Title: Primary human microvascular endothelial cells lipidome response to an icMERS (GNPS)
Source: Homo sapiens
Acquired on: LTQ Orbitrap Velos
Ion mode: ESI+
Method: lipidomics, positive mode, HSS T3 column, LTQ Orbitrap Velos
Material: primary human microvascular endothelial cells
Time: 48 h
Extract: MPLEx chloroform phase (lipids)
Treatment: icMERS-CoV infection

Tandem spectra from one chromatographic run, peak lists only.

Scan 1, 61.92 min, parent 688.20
DOMINANT [> 60 %] | 343.014; 357.066; 361.024
MAJOR [25–60 %] | 149.044; 221.083; 223.080; 341.015; 342.017; 344.014; 345.011; 358.065; 359.061; 362.024; 431.085

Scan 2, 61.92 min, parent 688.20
DOMINANT [> 60 %] | 431.145; 433.151
MAJOR [25–60 %] | 430.175; 432.161
MINOR [5–25 %] | 283.241; 343.102; 345.082; 355.110; 356.074; 357.115; 358.130; 359.088; 429.185; 671.001

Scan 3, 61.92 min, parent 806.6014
DOMINANT [> 60 %] | 361.272
MAJOR [25–60 %] | 348.361; 387.287; 415.319; 446.337
MINOR [5–25 %] | 91.054; 93.069; 95.085; 105.069; 119.085; 121.101; 133.101; 203.179; 392.291

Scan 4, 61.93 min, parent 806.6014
DOMINANT [> 60 %] | 446.375
MAJOR [25–60 %] | 392.342
MINOR [5–25 %] | 361.313; 387.335; 415.380; 420.372; 665.690; 788.680

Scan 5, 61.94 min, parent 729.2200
DOMINANT [> 60 %] | 711.725
MAJOR [25–60 %] | 710.654
MINOR [5–25 %] | 355.031; 356.034; 371.162; 372.080; 597.827; 612.619; 617.675; 669.681; 671.745; 673.703; 693.656; 712.663

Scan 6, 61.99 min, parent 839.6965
DOMINANT [> 60 %] | 184.038; 468.558; 469.546
MAJOR [25–60 %] | 470.540; 821.716
MINOR [5–25 %] | 654.557; 780.615

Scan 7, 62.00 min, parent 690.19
DOMINANT [> 60 %] | 343.014; 345.012; 357.065; 359.063; 433.084
MAJOR [25–60 %] | 223.080; 344.015; 358.066; 361.025; 363.021; 431.085; 432.085; 434.083; 435.082

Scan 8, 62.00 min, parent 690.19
DOMINANT [> 60 %] | 634.489
MAJOR [25–60 %] | 432.104; 433.116; 434.111; 435.072; 633.483
MINOR [5–25 %] | 345.090; 357.068; 358.095; 359.091; 431.096; 671.697; 672.657; 673.483

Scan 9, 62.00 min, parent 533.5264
DOMINANT [> 60 %] | 95.085; 109.101; 113.059; 123.116; 137.132; 151.147; 533.520
MAJOR [25–60 %] | 97.100; 111.116; 123.080; 127.075; 137.095; 155.106; 165.163

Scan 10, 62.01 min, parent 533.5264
DOMINANT [> 60 %] | 515.560
MINOR [5–25 %] | 267.233; 281.333; 295.254; 309.291; 323.299; 337.315; 351.379; 365.376; 379.436; 393.405; 407.400; 449.454; 477.450

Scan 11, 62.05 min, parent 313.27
DOMINANT [> 60 %] | 239.201; 257.253
MAJOR [25–60 %] | 81.072; 95.102; 109.085; 123.113
MINOR [5–25 %] | 83.107; 85.111; 97.088; 111.094; 125.120; 137.093; 221.238; 295.312

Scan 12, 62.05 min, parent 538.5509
DOMINANT [> 60 %] | 239.236; 267.267; 538.546
MAJOR [25–60 %] | 520.542
MINOR [5–25 %] | 95.085; 109.100; 123.116; 183.174; 254.283; 272.294; 282.314; 300.325; 464.519
TRACE [≤ 5 %] | 323.328

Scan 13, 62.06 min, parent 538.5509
DOMINANT [> 60 %] | 503.567
MAJOR [25–60 %] | 520.675; 521.593
MINOR [5–25 %] | 167.120; 239.270; 254.275; 267.318; 485.529
TRACE [≤ 5 %] | 123.119; 282.321; 502.750; 504.301

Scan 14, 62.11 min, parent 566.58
DOMINANT [> 60 %] | 267.304
MAJOR [25–60 %] | 548.682
MINOR [5–25 %] | 549.627
TRACE [≤ 5 %] | 282.325; 310.381

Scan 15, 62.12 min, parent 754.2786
DOMINANT [> 60 %] | 364.305; 384.443; 392.309; 613.654; 735.943; 736.785
MAJOR [25–60 %] | 363.367; 391.407; 612.707; 697.585; 710.591; 711.640
MINOR [5–25 %] | 698.641; 737.770

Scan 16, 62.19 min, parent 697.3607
DOMINANT [> 60 %] | 323.287; 680.129
MAJOR [25–60 %] | 311.255; 340.023
MINOR [5–25 %] | 305.236; 312.265; 641.466; 678.661
TRACE [≤ 5 %] | 566.625

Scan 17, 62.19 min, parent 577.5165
DOMINANT [> 60 %] | 577.516
MAJOR [25–60 %] | 95.085; 109.101
MINOR [5–25 %] | 97.101; 111.116; 121.101; 123.116; 135.116; 137.132; 149.132; 151.147; 239.236; 247.241; 265.251

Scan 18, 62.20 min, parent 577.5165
DOMINANT [> 60 %] | 265.276
MAJOR [25–60 %] | 239.292; 559.641
MINOR [5–25 %] | 123.122; 137.091; 149.171; 151.199; 163.194; 247.242; 313.302; 321.313; 521.584; 541.626; 558.665

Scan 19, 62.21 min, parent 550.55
DOMINANT [> 60 %] | 239.219; 533.589
MINOR [5–25 %] | 123.112; 137.095; 165.126; 211.239; 221.256; 267.299; 494.656; 495.447; 532.576

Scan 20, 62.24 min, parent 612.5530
DOMINANT [> 60 %] | 313.297; 339.298; 577.549; 595.557
MAJOR [25–60 %] | 594.683
MINOR [5–25 %] | 352.435; 440.477; 468.507
TRACE [≤ 5 %] | 355.166; 566.654; 593.698

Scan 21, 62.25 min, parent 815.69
DOMINANT [> 60 %] | 184.057
MAJOR [25–60 %] | 797.762
MINOR [5–25 %] | 185.049; 186.084; 630.643

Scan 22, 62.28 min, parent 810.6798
DOMINANT [> 60 %] | 792.677
MAJOR [25–60 %] | 751.616
MINOR [5–25 %] | 184.042; 468.538; 630.637; 648.623; 669.627; 750.652; 752.684; 754.583; 793.666

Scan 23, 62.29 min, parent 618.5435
DOMINANT [> 60 %] | 600.670
MAJOR [25–60 %] | 310.304
MINOR [5–25 %] | 338.396; 350.240; 361.255; 558.675; 560.599; 561.605; 562.684; 582.710; 599.690; 601.637
TRACE [≤ 5 %] | 335.290; 336.356

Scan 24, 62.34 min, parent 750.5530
DOMINANT [> 60 %] | 184.068
MAJOR [25–60 %] | 390.335; 732.706
MINOR [5–25 %] | 185.052; 364.219; 451.421; 603.659; 609.629; 626.658; 663.543; 687.784; 694.571; 731.702; 733.652

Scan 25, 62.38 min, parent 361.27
DOMINANT [> 60 %] | 269.231
MAJOR [25–60 %] | 203.179
MINOR [5–25 %] | 119.088; 129.074; 133.117; 157.131; 171.114; 175.158; 185.173; 187.154; 199.150; 201.195; 271.251; 287.246

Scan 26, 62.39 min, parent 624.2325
DOMINANT [> 60 %] | 221.083
MAJOR [25–60 %] | 149.044; 225.042; 239.094; 281.050; 295.102
MINOR [5–25 %] | 147.065; 207.032; 299.061; 355.068; 369.120
TRACE [≤ 5 %] | 209.011

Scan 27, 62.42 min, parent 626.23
DOMINANT [> 60 %] | 221.083
MAJOR [25–60 %] | 149.044; 222.084; 223.080; 225.042; 239.094; 295.102
MINOR [5–25 %] | 147.065; 207.031; 226.042; 227.038; 281.050; 283.047; 297.099

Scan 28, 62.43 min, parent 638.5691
DOMINANT [> 60 %] | 310.309; 311.313
MINOR [5–25 %] | 283.262; 353.351; 354.325; 354.361; 355.338; 371.362; 372.365; 620.618
TRACE [≤ 5 %] | 424.413; 621.598

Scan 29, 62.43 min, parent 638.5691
DOMINANT [> 60 %] | 620.668
MINOR [5–25 %] | 339.322; 353.397; 354.386; 603.596; 621.607
TRACE [≤ 5 %] | 372.437

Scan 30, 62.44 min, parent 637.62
DOMINANT [> 60 %] | 310.309; 371.361
MAJOR [25–60 %] | 353.351; 619.611; 637.622
MINOR [5–25 %] | 354.335; 620.596
